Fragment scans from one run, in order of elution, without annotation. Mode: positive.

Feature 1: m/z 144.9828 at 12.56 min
ms2:
  103.932: 10.9
  103.961: 29.8
  105.960: 28.1
  106.036: 4.6
  121.972: 100.0
  123.973: 16.1
  131.078: 12.8
  131.966: 82.2
  132.174: 4.9
  133.962: 10.9

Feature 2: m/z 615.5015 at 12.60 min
ms2:
  135.118: 58.3
  158.966: 62.5
  226.956: 100.0
  269.238: 50.0
  298.919: 51.0
  325.057: 59.4
  337.273: 74.0
  337.327: 56.2
  360.262: 50.0
  413.290: 47.9
  430.925: 49.0
  489.327: 47.9
  502.352: 57.3
  584.876: 57.3

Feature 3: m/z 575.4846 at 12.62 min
ms2:
  129.987: 45.9
  146.926: 64.3
  158.965: 72.5
  174.937: 62.3
  195.005: 60.2
  226.950: 82.7
  288.874: 55.1
  289.236: 52.1
  352.230: 62.3
  405.196: 53.1
  447.924: 53.1
  573.406: 56.1
  573.504: 100.0
  573.575: 47.9

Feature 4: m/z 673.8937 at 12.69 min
ms2:
  130.008: 19.8
  136.130: 31.8
  158.989: 27.4
  200.981: 54.8
  226.988: 100.0
  242.965: 21.0
  266.005: 49.9
  295.000: 25.7
  305.188: 19.5
  310.068: 21.0
  336.982: 38.8
  430.978: 30.3
  446.364: 18.4
  603.653: 25.1

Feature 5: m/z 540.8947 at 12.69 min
ms2:
  158.991: 16.2
  159.838: 15.5
  200.986: 100.0
  226.986: 82.2
  227.986: 14.5
  266.003: 21.3
  269.013: 16.0
  311.057: 16.2
  336.985: 42.5
  362.981: 23.8
  430.992: 20.8
  447.993: 14.5
  514.995: 18.0
  538.681: 17.7

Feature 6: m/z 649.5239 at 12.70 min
ms2:
  158.987: 37.9
  175.984: 21.4
  200.982: 19.3
  226.990: 100.0
  242.967: 47.5
  253.013: 19.3
  264.311: 23.6
  310.978: 19.3
  311.068: 20.4
  313.153: 18.6
  362.990: 19.6
  364.318: 20.0
  646.943: 23.9
  647.677: 21.8

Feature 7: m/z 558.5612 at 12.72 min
ms2:
  159.017: 64.4
  216.995: 59.0
  217.200: 30.8
  227.028: 100.0
  231.006: 40.4
  266.050: 31.9
  313.143: 28.7
  368.048: 28.7
  511.613: 28.7
  515.438: 31.9
  525.994: 36.2
  527.035: 30.8
  555.734: 30.8
  556.612: 28.2

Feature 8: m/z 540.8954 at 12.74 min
ms2:
  130.026: 21.5
  135.045: 16.8
  159.008: 19.9
  174.988: 16.8
  201.007: 100.0
  227.020: 52.8
  242.994: 20.6
  266.039: 88.0
  271.053: 27.9
  295.030: 19.3
  337.028: 79.4
  363.051: 17.7
  537.735: 25.3
  538.746: 37.6

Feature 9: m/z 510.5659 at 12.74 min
ms2:
  227.252: 96.1
  240.029: 98.1
  249.046: 73.1
  261.074: 92.3
  277.018: 69.2
  307.379: 86.5
  417.478: 84.6
  443.196: 100.0
  485.591: 92.3
  488.468: 82.7
  493.690: 73.1
  508.452: 69.2
  508.694: 82.7
  508.752: 80.8

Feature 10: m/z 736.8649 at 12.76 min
ms2:
  159.005: 29.0
  227.007: 100.0
  295.011: 10.2
  327.146: 10.8
  363.015: 37.8
  365.019: 11.9
  431.023: 63.4
  433.037: 11.7
  499.028: 23.7
  535.562: 10.2
  567.035: 34.8
  635.026: 25.6
  702.586: 9.8
  703.034: 22.5

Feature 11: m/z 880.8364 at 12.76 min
ms2:
  151.162: 23.6
  227.007: 100.0
  363.018: 27.1
  402.036: 54.8
  431.020: 26.4
  538.041: 44.5
  541.024: 37.3
  567.015: 28.1
  578.649: 21.2
  583.003: 21.2
  609.025: 46.6
  677.036: 23.6
  742.045: 28.1
  745.060: 21.6

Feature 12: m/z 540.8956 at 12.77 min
ms2:
  130.019: 29.6
  133.023: 17.6
  135.037: 18.2
  159.003: 34.3
  173.170: 15.4
  201.000: 100.0
  202.017: 18.2
  227.012: 41.2
  242.994: 15.1
  266.030: 28.3
  267.043: 17.3
  325.136: 14.8
  537.738: 30.8
  538.724: 19.8

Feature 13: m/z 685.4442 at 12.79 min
ms2:
  130.017: 18.9
  150.155: 88.5
  151.162: 21.2
  158.991: 22.0
  200.990: 25.1
  218.960: 25.5
  226.992: 100.0
  266.012: 21.2
  311.381: 24.3
  350.248: 20.9
  362.988: 25.5
  415.361: 20.9
  461.138: 23.9
  625.553: 19.7

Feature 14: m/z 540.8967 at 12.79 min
ms2:
  49.932: 19.9
  119.113: 18.4
  145.130: 17.8
  159.000: 19.3
  176.143: 17.5
  198.010: 18.1
  200.993: 100.0
  202.013: 20.6
  226.993: 61.0
  227.016: 19.9
  227.054: 18.1
  266.012: 22.7
  268.180: 19.3
  538.692: 36.2

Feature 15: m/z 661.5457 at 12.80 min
ms2:
  158.990: 40.9
  200.989: 35.7
  216.966: 40.3
  226.996: 100.0
  240.007: 38.9
  242.970: 44.2
  253.006: 35.0
  268.917: 62.3
  301.258: 35.7
  411.425: 37.7
  446.973: 36.4
  525.561: 36.4
  545.557: 36.4
  658.748: 59.1

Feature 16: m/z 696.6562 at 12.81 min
ms2:
  158.988: 34.6
  200.978: 13.6
  218.955: 21.5
  226.986: 27.5
  265.992: 13.4
  284.954: 14.3
  311.342: 100.0
  352.957: 20.8
  366.955: 13.4
  404.962: 13.2
  523.554: 13.9
  624.967: 29.8
  625.619: 13.6
  627.029: 16.2

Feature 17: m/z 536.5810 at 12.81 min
ms2:
  130.006: 100.0
  158.990: 55.6
  159.011: 34.0
  185.160: 38.6
  187.172: 34.0
  198.006: 46.4
  224.197: 31.4
  243.242: 45.8
  263.220: 32.7
  266.003: 69.3
  406.249: 30.1
  408.841: 34.7
  533.429: 42.5
  534.652: 32.7

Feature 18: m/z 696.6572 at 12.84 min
ms2:
  150.142: 15.7
  158.982: 14.7
  216.945: 19.8
  226.978: 40.3
  291.044: 15.5
  294.966: 14.7
  303.244: 14.7
  311.327: 100.0
  312.333: 41.1
  313.329: 15.0
  362.975: 22.0
  421.303: 15.2
  488.916: 15.9
  504.757: 16.2

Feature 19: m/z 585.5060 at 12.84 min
ms2:
  90.991: 13.1
  131.001: 12.8
  158.979: 38.7
  160.986: 12.4
  197.153: 12.6
  226.975: 100.0
  227.979: 14.5
  242.951: 12.8
  243.968: 36.8
  261.126: 13.8
  265.990: 24.5
  336.951: 12.1
  404.966: 14.5
  545.595: 13.8

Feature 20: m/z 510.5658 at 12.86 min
ms2:
  124.118: 48.9
  175.960: 44.5
  181.100: 42.2
  200.966: 58.9
  226.963: 100.0
  239.975: 45.6
  254.312: 57.8
  258.292: 47.8
  265.980: 48.9
  274.279: 62.2
  282.334: 68.9
  283.331: 48.9
  349.367: 56.7
  492.574: 51.1

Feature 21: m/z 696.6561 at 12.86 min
ms2:
  216.937: 23.3
  226.966: 51.9
  263.099: 10.5
  284.926: 11.8
  311.315: 100.0
  312.319: 16.4
  313.315: 13.8
  336.954: 12.8
  362.957: 18.3
  363.946: 11.2
  420.916: 11.8
  557.921: 13.0
  694.505: 15.0
  694.594: 14.6

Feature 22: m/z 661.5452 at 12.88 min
ms2:
  95.091: 27.5
  158.968: 44.4
  218.932: 27.5
  226.956: 100.0
  265.965: 32.7
  289.160: 30.6
  336.953: 29.6
  354.901: 28.6
  411.356: 29.1
  412.362: 31.6
  525.511: 28.6
  546.452: 31.1
  606.325: 29.1
  659.627: 28.1

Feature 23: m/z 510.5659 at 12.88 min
ms2:
  90.006: 46.3
  107.972: 44.6
  172.124: 46.3
  226.950: 42.1
  236.994: 43.0
  255.082: 37.2
  255.286: 39.7
  263.136: 50.4
  282.316: 100.0
  308.164: 43.8
  309.224: 39.7
  492.557: 65.3
  508.353: 38.8
  508.555: 40.5

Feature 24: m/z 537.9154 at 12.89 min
ms2:
  128.950: 32.3
  129.989: 64.1
  145.107: 31.8
  158.967: 47.0
  159.123: 36.4
  195.117: 29.5
  197.980: 66.8
  200.959: 100.0
  221.974: 26.7
  226.955: 56.2
  282.284: 28.1
  366.896: 45.6
  396.434: 24.9
  470.378: 28.6

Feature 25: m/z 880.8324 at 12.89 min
ms2:
  158.966: 26.1
  217.108: 24.4
  226.953: 100.0
  362.933: 45.5
  378.918: 28.1
  430.906: 41.8
  469.928: 26.8
  472.913: 39.1
  540.901: 31.4
  566.901: 27.8
  608.891: 31.8
  673.895: 29.4
  741.877: 32.4
  770.907: 23.4

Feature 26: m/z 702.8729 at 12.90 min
ms2:
  158.962: 4.8
  226.950: 48.7
  294.938: 19.2
  295.947: 3.3
  362.927: 61.0
  363.935: 3.2
  364.929: 5.0
  430.913: 100.0
  431.916: 8.7
  432.921: 4.0
  498.903: 21.0
  566.895: 13.0
  634.886: 3.2
  702.866: 3.7

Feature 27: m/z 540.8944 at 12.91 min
ms2:
  99.045: 17.1
  123.114: 14.0
  129.991: 26.8
  135.003: 15.4
  158.962: 29.3
  194.100: 16.5
  200.951: 100.0
  226.952: 17.9
  243.939: 15.4
  249.164: 17.1
  277.202: 16.8
  339.189: 14.8
  538.592: 25.6
  539.322: 16.0

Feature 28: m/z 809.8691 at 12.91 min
ms2:
  150.125: 100.0
  226.952: 70.8
  265.964: 43.6
  275.151: 16.5
  294.936: 25.5
  336.931: 40.9
  362.927: 33.3
  401.935: 37.1
  404.912: 27.1
  432.919: 17.6
  469.931: 36.3
  605.886: 17.9
  706.542: 16.3
  807.586: 16.5

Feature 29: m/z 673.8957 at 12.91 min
ms2:
  129.985: 18.8
  143.082: 19.5
  150.127: 19.8
  200.947: 32.0
  201.966: 20.8
  226.949: 100.0
  243.942: 29.7
  265.958: 54.3
  294.932: 19.5
  336.927: 39.3
  362.919: 18.8
  379.104: 19.8
  583.878: 18.8
  671.582: 19.5

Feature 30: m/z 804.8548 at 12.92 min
ms2:
  158.963: 31.1
  226.950: 100.0
  294.941: 24.1
  362.926: 66.4
  430.915: 51.3
  432.908: 20.8
  498.903: 27.4
  550.930: 12.0
  566.891: 35.7
  600.910: 11.5
  634.881: 15.1
  693.810: 14.2
  702.874: 21.2
  770.851: 15.7

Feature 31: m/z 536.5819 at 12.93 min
ms2:
  129.986: 23.6
  158.965: 30.1
  159.115: 14.4
  159.965: 11.6
  197.972: 12.4
  209.140: 13.3
  226.948: 38.0
  230.923: 12.0
  242.918: 11.6
  265.954: 12.9
  284.288: 21.5
  368.890: 11.6
  502.353: 12.4
  536.577: 100.0

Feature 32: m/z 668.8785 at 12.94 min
ms2:
  136.109: 17.8
  150.129: 11.1
  158.963: 39.3
  226.951: 100.0
  294.940: 21.0
  301.927: 11.5
  362.926: 47.8
  363.934: 10.9
  364.933: 11.2
  430.916: 31.6
  431.908: 16.0
  498.905: 30.4
  566.894: 30.4
  634.878: 21.2

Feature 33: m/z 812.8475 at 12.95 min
ms2:
  150.128: 100.0
  151.126: 29.6
  226.949: 53.1
  362.931: 34.2
  401.943: 21.1
  469.943: 20.0
  537.911: 19.3
  540.881: 19.1
  542.906: 16.0
  566.891: 16.4
  608.896: 20.6
  676.635: 20.8
  702.862: 17.5
  770.879: 16.4

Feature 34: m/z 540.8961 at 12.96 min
ms2:
  158.962: 29.6
  197.976: 16.9
  200.952: 100.0
  226.949: 34.9
  230.936: 13.5
  249.002: 14.4
  265.961: 28.7
  268.961: 17.2
  270.966: 14.4
  279.215: 13.5
  311.350: 15.2
  537.574: 18.6
  537.613: 17.7
  538.575: 35.5

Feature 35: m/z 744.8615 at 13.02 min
ms2:
  226.950: 100.0
  334.253: 19.3
  336.928: 61.5
  362.929: 47.4
  401.936: 25.4
  404.913: 36.1
  430.915: 19.6
  446.896: 23.5
  472.909: 41.3
  540.891: 36.1
  550.932: 20.5
  570.874: 25.4
  608.881: 20.5
  634.883: 20.8

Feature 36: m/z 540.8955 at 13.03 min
ms2:
  129.986: 22.7
  158.965: 18.3
  174.949: 14.7
  195.120: 17.8
  200.953: 100.0
  226.952: 15.4
  243.947: 13.7
  268.949: 14.9
  282.276: 14.9
  311.916: 15.2
  421.221: 13.5
  442.201: 15.9
  537.584: 21.0
  538.592: 18.1

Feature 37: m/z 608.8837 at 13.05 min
ms2:
  129.983: 31.8
  158.960: 19.9
  200.952: 70.8
  200.978: 28.8
  226.952: 81.8
  227.954: 24.5
  243.940: 31.1
  265.964: 38.7
  270.976: 31.1
  336.930: 100.0
  404.917: 50.0
  430.922: 42.7
  521.332: 22.2
  566.887: 20.2

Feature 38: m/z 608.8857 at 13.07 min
ms2:
  106.948: 7.5
  129.991: 8.8
  158.964: 10.4
  200.951: 100.0
  201.955: 9.6
  226.950: 38.0
  227.015: 9.5
  227.954: 9.1
  243.928: 14.4
  270.980: 10.0
  305.948: 8.3
  337.933: 12.0
  362.928: 17.9
  375.950: 8.6

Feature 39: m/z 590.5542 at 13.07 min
ms2:
  140.967: 9.1
  158.964: 35.8
  173.078: 6.4
  200.951: 22.8
  226.950: 37.0
  294.948: 8.5
  320.954: 6.3
  336.936: 7.2
  366.910: 9.2
  404.923: 13.2
  432.346: 6.6
  554.474: 8.0
  575.123: 6.6
  590.551: 100.0

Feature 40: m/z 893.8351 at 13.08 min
ms2:
  197.979: 11.2
  226.951: 100.0
  226.982: 9.8
  235.124: 10.3
  268.962: 10.3
  362.932: 12.4
  430.913: 14.9
  498.914: 20.2
  590.546: 14.4
  692.848: 18.6
  702.856: 14.7
  744.849: 12.1
  812.860: 11.2
  890.487: 9.8

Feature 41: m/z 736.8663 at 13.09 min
ms2:
  158.964: 21.5
  226.951: 100.0
  227.955: 8.5
  294.935: 8.7
  362.929: 44.8
  363.924: 6.5
  430.916: 59.5
  462.876: 7.9
  498.902: 18.6
  566.888: 33.3
  567.905: 7.9
  634.875: 13.2
  702.860: 32.6
  703.875: 7.0

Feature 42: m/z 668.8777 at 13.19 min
ms2:
  158.962: 23.3
  226.949: 100.0
  294.937: 17.2
  362.924: 45.6
  363.924: 6.1
  430.914: 55.0
  431.903: 6.0
  432.919: 4.1
  450.907: 4.4
  472.916: 5.0
  498.901: 21.1
  566.730: 5.6
  566.890: 31.4
  634.875: 16.7

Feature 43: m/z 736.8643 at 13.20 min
ms2:
  158.962: 21.4
  160.970: 5.3
  226.948: 100.0
  228.947: 4.7
  294.940: 17.3
  330.907: 4.6
  362.924: 45.3
  430.907: 38.1
  472.898: 4.6
  498.904: 17.4
  566.889: 20.2
  634.875: 14.9
  702.859: 9.7
  735.107: 5.4

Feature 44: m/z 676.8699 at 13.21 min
ms2:
  158.962: 23.1
  200.949: 31.6
  226.950: 100.0
  242.919: 33.5
  294.932: 13.2
  310.909: 15.5
  336.924: 80.0
  337.918: 13.4
  362.919: 31.1
  404.912: 77.7
  405.913: 12.7
  430.911: 29.2
  472.900: 56.2
  540.901: 13.7

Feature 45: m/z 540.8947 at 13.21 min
ms2:
  106.949: 7.2
  158.963: 14.2
  174.937: 7.2
  176.061: 7.2
  200.951: 100.0
  201.951: 17.6
  226.948: 38.2
  227.952: 8.3
  236.896: 7.4
  246.944: 6.4
  289.908: 9.6
  378.943: 13.7
  418.858: 7.2
  475.341: 7.4

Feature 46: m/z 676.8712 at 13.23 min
ms2:
  158.961: 12.8
  200.950: 100.0
  226.949: 82.3
  236.909: 13.1
  265.180: 12.2
  266.915: 14.9
  272.938: 15.1
  288.921: 18.1
  310.922: 12.4
  336.925: 53.2
  362.924: 26.4
  430.924: 20.9
  446.909: 12.8
  636.536: 12.2

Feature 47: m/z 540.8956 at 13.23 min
ms2:
  90.979: 16.7
  158.963: 37.2
  174.936: 24.6
  200.950: 100.0
  201.953: 13.0
  220.935: 24.4
  226.948: 32.5
  227.946: 17.0
  270.905: 18.5
  288.922: 12.6
  304.907: 17.5
  310.921: 15.8
  360.883: 13.8
  378.920: 12.1

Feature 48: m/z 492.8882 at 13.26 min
ms2:
  107.963: 7.0
  158.964: 10.4
  220.931: 100.0
  221.933: 17.8
  222.938: 10.8
  226.952: 15.5
  238.947: 9.1
  288.922: 55.2
  290.920: 7.0
  300.917: 8.1
  310.862: 7.0
  318.862: 6.6
  348.874: 7.3
  355.890: 7.1

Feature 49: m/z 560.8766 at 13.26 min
ms2:
  90.976: 6.5
  158.960: 6.5
  176.966: 7.5
  200.963: 9.4
  218.925: 7.0
  220.932: 64.7
  222.923: 5.9
  226.949: 16.1
  288.919: 100.0
  289.924: 10.9
  290.920: 6.5
  350.894: 12.2
  360.863: 6.3
  426.881: 6.4

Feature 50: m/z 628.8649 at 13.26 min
ms2:
  158.961: 9.1
  220.932: 22.4
  222.945: 7.0
  226.950: 13.4
  287.730: 6.9
  288.920: 100.0
  289.917: 8.3
  290.910: 11.2
  322.869: 6.7
  350.890: 10.3
  400.878: 6.3
  448.838: 8.1
  480.859: 6.9
  486.865: 12.1

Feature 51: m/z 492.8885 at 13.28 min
ms2:
  90.978: 14.2
  156.933: 7.6
  158.964: 9.1
  220.932: 100.0
  222.948: 7.6
  236.914: 11.1
  262.901: 8.0
  282.908: 12.3
  288.922: 35.6
  350.900: 13.6
  350.952: 9.7
  357.157: 8.6
  409.822: 7.7
  490.807: 8.5

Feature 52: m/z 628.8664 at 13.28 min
ms2:
  220.935: 16.8
  238.936: 7.2
  278.904: 9.9
  288.920: 100.0
  289.918: 10.2
  292.922: 9.9
  336.879: 8.3
  344.871: 9.5
  356.914: 8.7
  363.083: 7.0
  398.877: 8.1
  418.905: 9.2
  422.845: 8.3
  589.291: 8.1

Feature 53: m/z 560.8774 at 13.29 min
ms2:
  158.969: 34.1
  186.946: 17.9
  220.932: 83.8
  222.941: 23.3
  288.923: 100.0
  289.930: 17.9
  290.923: 34.4
  380.845: 18.2
  380.908: 22.3
  425.017: 19.9
  428.858: 20.3
  499.216: 18.6
  513.163: 19.3
  559.374: 25.7

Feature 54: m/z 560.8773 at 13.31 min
ms2:
  90.973: 20.6
  158.964: 16.1
  220.931: 53.4
  232.923: 22.3
  250.936: 14.7
  282.910: 17.4
  288.922: 100.0
  300.895: 15.3
  336.846: 16.6
  350.896: 30.6
  397.868: 15.6
  401.026: 14.7
  480.847: 23.1
  504.812: 20.1

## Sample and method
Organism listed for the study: Scleractinia
Instrument: maXis
Preparation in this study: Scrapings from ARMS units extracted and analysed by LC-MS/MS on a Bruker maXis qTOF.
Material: ARMS unit scrapings
Setting: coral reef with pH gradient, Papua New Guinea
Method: maXis qTOF LC-MS
Study: Papua New Guinea pH gradient ARMS
Tags: marine, coral, ARMS
Repository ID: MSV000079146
